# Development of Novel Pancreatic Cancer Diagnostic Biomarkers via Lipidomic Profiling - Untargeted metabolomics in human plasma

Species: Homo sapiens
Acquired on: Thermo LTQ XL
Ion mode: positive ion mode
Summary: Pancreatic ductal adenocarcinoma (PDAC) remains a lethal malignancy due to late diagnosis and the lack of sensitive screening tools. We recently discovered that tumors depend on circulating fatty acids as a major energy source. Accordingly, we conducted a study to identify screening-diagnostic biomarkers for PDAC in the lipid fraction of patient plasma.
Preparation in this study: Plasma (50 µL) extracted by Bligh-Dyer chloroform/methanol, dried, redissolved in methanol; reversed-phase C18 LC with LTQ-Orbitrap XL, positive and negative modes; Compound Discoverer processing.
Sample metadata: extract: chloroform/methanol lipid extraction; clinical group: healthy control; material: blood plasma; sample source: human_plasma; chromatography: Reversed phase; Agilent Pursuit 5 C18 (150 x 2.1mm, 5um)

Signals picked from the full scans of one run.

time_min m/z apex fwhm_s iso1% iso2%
14.21 100.998 3.2e5 9 - -
14.21 135.101 2.9e5 6 - -
14.31 279.158 1.8e6 482 - -
14.31 391.283 3.9e5 295 - -
14.31 205.085 3.7e5 275 - -
14.43 122.125 3.4e5 16 - -
14.53 157.082 8.1e5 67 - -
14.79 302.143 6.1e5 293 - -
14.79 413.264 4.2e5 116 - -
14.80 90.976 3.8e5 29 - -
14.90 149.023 4.8e5 395 - -
14.90 365.301 2.8e5 4 - -
15.10 226.950 6.4e5 115 - -
15.10 90.976 3.8e5 20 - -
15.11 157.067 3.4e5 9 - -
15.11 100.998 3.1e5 97 - -
15.14 158.963 4.8e5 121 - -
15.17 157.080 8.3e5 4 - -
15.17 301.140 3.8e6 294 - -
15.17 309.202 4.4e5 296 - -
15.34 157.061 3.0e5 4 - -
15.41 671.571 3.8e5 63 - -
15.41 135.101 2.8e5 5 - -
15.42 157.081 7.1e5 62 - -
15.42 157.061 3.2e5 4 - -
15.61 157.067 3.1e5 9 - -
15.73 666.616 2.5e5 14 - -
15.79 369.350 9.7e5 48 - -
15.85 157.078 5.8e5 9 - -
15.88 561.555 4.3e5 13 - -
15.88 122.125 3.3e5 35 - -
15.95 309.202 2.4e5 4 - -
15.97 157.079 5.5e5 4 - -
16.17 122.125 3.8e5 18 - -
16.18 135.101 3.1e5 52 - -
16.19 100.998 2.6e5 3 - -
16.37 157.061 3.2e5 7 - -
16.42 157.080 7.1e5 9 - -
16.42 413.264 4.0e5 66 - -
16.46 90.976 3.3e5 5 - -
16.53 157.067 3.2e5 7 - -
16.58 157.082 6.5e5 8 - -
16.61 158.963 4.2e5 50 - -
16.61 122.125 4.1e5 17 - -
16.78 309.202 3.9e5 82 - -
16.86 157.067 3.3e5 11 - -
16.90 467.536 5.0e5 26 - -
16.93 466.532 1.6e6 27 - -
16.93 100.998 3.2e5 50 - -
17.03 157.067 3.4e5 14 - -
17.33 195.035 5.0e5 17 - -
17.48 135.101 3.8e5 12 - -
17.56 158.963 3.2e6 13 - -
17.56 226.950 3.8e6 11 - -
17.56 90.976 2.7e6 13 - -
17.56 157.082 1.0e6 67 - -
17.56 294.937 7.7e5 10 - -
17.56 362.925 5.4e5 10 - -
17.57 83.046 3.0e6 16 - -
17.60 104.114 5.3e5 18 - -
17.63 152.946 8.0e5 4 - -
17.63 220.933 7.3e5 3 - -
17.68 104.114 5.9e5 2 - -
17.73 189.096 1.7e7 8 5 14
17.73 205.074 1.5e7 9 7 -
17.73 145.016 1.3e7 9 - -
17.73 129.039 3.9e6 7 - -
17.73 161.065 3.9e6 7 - -
17.73 191.022 3.1e6 4 - -
17.73 190.097 1.8e6 8 - -
17.73 177.043 1.6e6 8 - -
17.73 258.996 1.3e6 5 - -
17.73 274.974 1.3e6 7 - -
17.73 147.050 8.5e5 2 - -
17.73 163.027 8.2e5 3 - -
17.80 121.122 2.3e7 30 - -
17.85 152.946 3.7e5 10 - -
18.04 185.116 2.6e5 5 - -
18.06 195.035 2.8e5 3 - -
18.15 199.168 3.2e5 25 - -
18.16 121.122 2.7e7 20 - -
18.42 316.308 7.2e5 28 - -
18.52 199.168 3.1e5 6 - -
18.76 199.168 4.0e5 47 - -
18.80 149.116 3.2e5 4 - -
18.89 62.068 2.9e5 7 - -
19.02 185.116 2.9e5 19 - -
19.06 62.068 3.1e5 2 - -
19.32 121.122 3.1e7 59 - -
19.32 149.116 4.2e5 16 - -
19.40 121.122 2.7e7 4 - -
19.44 121.122 2.4e7 3 - -
19.61 149.116 4.1e5 3 - -
19.70 199.168 4.0e5 28 - -
19.70 149.116 3.9e5 11 - -
